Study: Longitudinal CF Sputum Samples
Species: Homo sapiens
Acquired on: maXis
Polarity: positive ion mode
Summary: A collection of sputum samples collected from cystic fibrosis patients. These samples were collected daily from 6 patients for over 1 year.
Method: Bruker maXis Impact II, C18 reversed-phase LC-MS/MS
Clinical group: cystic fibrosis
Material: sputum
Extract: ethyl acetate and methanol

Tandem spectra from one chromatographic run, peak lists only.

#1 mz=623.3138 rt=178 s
S (> 50 %): 244.131; 477.990; 540.005
M (15–50 %): 70.061; 110.068; 129.101; 130.050; 136.060; 147.074; 155.079; 329.961; 393.965; 455.987; 475.989; 558.017

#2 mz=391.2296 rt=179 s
S (> 50 %): 70.060; 72.076; 86.092; 129.100
M (15–50 %): 84.076; 130.084; 141.100; 147.111; 157.095; 169.097; 185.164; 216.097; 226.119; 244.129; 246.181; 284.125; 354.181
W (≤ 15 %): 138.125; 158.098; 173.126; 185.091; 186.121; 187.071; 194.128; 209.090; 212.140; 283.139; 299.171; 301.150; 309.156; 315.171; 343.199; 344.200; 345.180; 360.227; 380.195

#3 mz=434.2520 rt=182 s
S (> 50 %): 129.100
M (15–50 %): 70.058; 72.076; 84.039; 84.076; 86.092; 185.164; 203.102; 216.133; 244.165; 325.186
W (≤ 15 %): 101.067; 102.052; 115.082; 116.067; 130.104; 136.073; 140.066; 141.103; 147.112; 159.108; 161.091; 168.066; 181.095; 183.148; 185.091; 189.084; 198.123; 211.141; 226.152; 231.098; 264.168; 299.170; 322.144; 361.189; 396.224

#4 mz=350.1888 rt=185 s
S (> 50 %): 110.068; 156.075
M (15–50 %): 86.092; 116.066; 120.079; 129.099; 187.143
W (≤ 15 %): 70.058; 74.055; 84.040; 84.077; 100.075; 101.067; 102.045; 113.067; 126.047; 126.124; 136.073; 142.118; 143.124; 157.078; 158.090; 161.092; 174.127; 175.115; 181.094; 188.146; 189.088; 195.088; 215.138; 216.134; 217.081; 234.127; 251.153; 252.163; 269.164

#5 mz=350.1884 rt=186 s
S (> 50 %): 110.068; 156.074
M (15–50 %): 86.091; 142.121; 187.143; 189.085
W (≤ 15 %): 70.061; 74.055; 83.057; 84.076; 101.065; 111.072; 120.080; 126.054; 129.100; 130.081; 143.114; 157.078; 159.088; 171.081; 188.150; 217.085; 225.126; 251.151; 255.103; 269.157

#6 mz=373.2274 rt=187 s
S (> 50 %): 84.076; 129.099
M (15–50 %): 86.092; 201.124; 240.132
W (≤ 15 %): 72.076; 84.039; 88.032; 101.105; 102.087; 110.093; 120.080; 130.095; 136.069; 141.100; 156.098; 168.096; 195.111; 202.122; 214.126; 222.122; 241.090; 243.165; 258.142; 260.197; 276.156; 353.221; 369.220; 371.234

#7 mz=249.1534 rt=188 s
S (> 50 %): 84.076; 129.099
M (15–50 %): 86.091; 240.136
W (≤ 15 %): 85.036; 85.080; 113.106; 130.099; 141.101; 156.102; 195.112; 241.133; 243.171

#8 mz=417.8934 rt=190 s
S (> 50 %): 110.068; 129.099; 156.074
M (15–50 %): 72.075; 86.093; 158.090; 186.087; 209.102; 266.162; 319.144
W (≤ 15 %): 70.059; 83.056; 84.077; 101.067; 111.072; 116.068; 129.064; 136.083; 141.063; 155.088; 157.095; 157.134; 159.081; 166.058; 169.058; 171.111; 181.106; 192.074; 197.126; 212.106; 229.131; 237.104; 240.134; 257.125; 304.179; 337.198

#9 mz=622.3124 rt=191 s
S (> 50 %): 203.102; 540.008
M (15–50 %): 101.068; 110.070; 115.084; 129.100; 213.092; 231.092; 393.969; 413.968; 415.974; 455.988; 477.989
W (≤ 15 %): 156.077; 187.108; 240.138; 257.122; 385.133; 416.197

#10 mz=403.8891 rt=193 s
S (> 50 %): 110.068; 129.100; 166.059; 237.134
M (15–50 %): 70.060; 72.076; 84.076; 209.139; 220.107; 223.153; 240.134; 251.151; 350.219
W (≤ 15 %): 84.040; 86.092; 102.051; 118.083; 129.063; 130.102; 131.079; 138.062; 164.119; 180.111; 199.108; 212.137; 222.123; 227.103; 238.138; 290.164; 316.178; 324.205; 334.189; 351.222; 352.196; 356.146; 380.194

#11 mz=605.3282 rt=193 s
S (> 50 %): 166.059; 237.135
M (15–50 %): 110.068; 129.098; 209.139; 220.108; 223.154; 227.101; 238.139; 240.132; 251.151; 350.220; 356.147; 484.241
W (≤ 15 %): 84.077; 86.092; 131.077; 159.075; 164.112; 171.111; 199.107; 215.140; 244.130; 290.163; 328.150; 351.223; 352.197; 380.198; 404.255; 433.255; 451.269; 452.731; 456.214; 457.189; 533.292; 535.252

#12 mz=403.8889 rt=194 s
S (> 50 %): 110.067; 129.100; 166.059; 237.135
M (15–50 %): 70.060; 72.076; 84.076; 209.139; 220.108; 223.155; 238.137; 240.133; 251.149; 350.219
W (≤ 15 %): 84.039; 86.092; 102.051; 118.082; 130.104; 131.078; 138.064; 139.084; 164.118; 167.064; 171.112; 178.133; 199.108; 221.109; 227.103; 290.164; 316.177; 324.206; 334.189; 351.221; 352.199; 380.193
